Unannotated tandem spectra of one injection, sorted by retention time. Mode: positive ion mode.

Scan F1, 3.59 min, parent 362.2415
362.2413 | 100

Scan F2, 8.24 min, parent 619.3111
499.3641 | 6
500.3581 | 5
539.3450 | 4
617.3723 | 8
619.3111 | 100

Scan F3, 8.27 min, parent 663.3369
543.3817 | 8
563.4005 | 4
663.3364 | 100

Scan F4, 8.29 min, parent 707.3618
587.4175 | 6
607.4178 | 5
707.3632 | 100

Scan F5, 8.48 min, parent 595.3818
509.2665 | 5
595.3816 | 100

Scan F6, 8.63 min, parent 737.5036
737.5030 | 100

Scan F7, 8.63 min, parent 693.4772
693.4775 | 100

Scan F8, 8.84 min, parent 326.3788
186.2213 | 29
326.3777 | 100

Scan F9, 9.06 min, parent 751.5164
751.5143 | 100

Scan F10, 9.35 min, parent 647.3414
527.3902 | 4
647.3417 | 100

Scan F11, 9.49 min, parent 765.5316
283.2650 | 5
765.5335 | 100

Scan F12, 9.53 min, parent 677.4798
283.2608 | 11
677.4807 | 100

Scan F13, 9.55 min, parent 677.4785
283.2623 | 3
677.4805 | 100

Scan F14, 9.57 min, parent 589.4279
411.3616 | 3
589.4283 | 100

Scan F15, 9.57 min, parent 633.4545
633.4544 | 100

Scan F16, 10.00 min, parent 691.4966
133.0837 | 3
691.4962 | 100

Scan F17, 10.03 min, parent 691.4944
691.4958 | 100

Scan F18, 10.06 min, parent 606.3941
144.0735 | 4
603.4422 | 100
604.4468 | 81
606.3952 | 46

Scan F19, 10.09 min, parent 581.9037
133.0854 | 87
144.0759 | 65
166.0896 | 64
177.1104 | 71
210.1169 | 42
283.2637 | 100
375.1968 | 39
421.2427 | 38
567.2927 | 36

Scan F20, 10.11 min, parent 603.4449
133.0863 | 1
603.4451 | 100

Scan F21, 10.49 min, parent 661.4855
133.0852 | 2
661.4863 | 100

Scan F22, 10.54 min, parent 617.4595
617.4601 | 100
617.6753 | 1

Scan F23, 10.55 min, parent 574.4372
573.4336 | 100
574.4381 | 35

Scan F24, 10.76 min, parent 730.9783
133.0852 | 6
144.0714 | 7
166.0917 | 7
177.1126 | 6
188.1035 | 7
730.9781 | 100

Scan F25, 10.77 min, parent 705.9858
102.0638 | 33
133.0837 | 88
144.0764 | 64
166.0892 | 42
177.1120 | 100
188.1018 | 41
210.1171 | 39
333.1850 | 29
377.2202 | 26
419.2226 | 30
421.2336 | 36

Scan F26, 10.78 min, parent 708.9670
133.0876 | 8
144.0753 | 8
166.0878 | 7
177.1141 | 7
188.1014 | 6
254.1446 | 7
333.1891 | 5
377.2160 | 7
708.9656 | 100

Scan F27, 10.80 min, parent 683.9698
133.0838 | 100
144.0762 | 65
166.0925 | 77
177.1111 | 40
188.0994 | 37
221.1374 | 39
333.1882 | 34
377.2203 | 39

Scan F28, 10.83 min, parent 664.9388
133.0849 | 8
144.0741 | 8
166.0896 | 9
177.1128 | 9
210.1149 | 8
664.9365 | 100

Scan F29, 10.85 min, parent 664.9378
133.0846 | 16
144.0765 | 8
166.0895 | 11
177.1121 | 7
221.1405 | 6
377.2172 | 4
664.9373 | 100

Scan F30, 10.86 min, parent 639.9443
133.0864 | 96
144.0760 | 100
166.0898 | 33
177.1091 | 59
221.1342 | 32
232.1288 | 46
311.2979 | 34
377.2096 | 54
551.2965 | 35

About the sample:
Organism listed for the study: Homo sapiens
Instrument: maXis
Preparation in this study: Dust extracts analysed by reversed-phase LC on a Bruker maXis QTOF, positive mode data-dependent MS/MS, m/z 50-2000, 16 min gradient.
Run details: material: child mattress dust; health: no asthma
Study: Mattress Dust
Tags: asthma
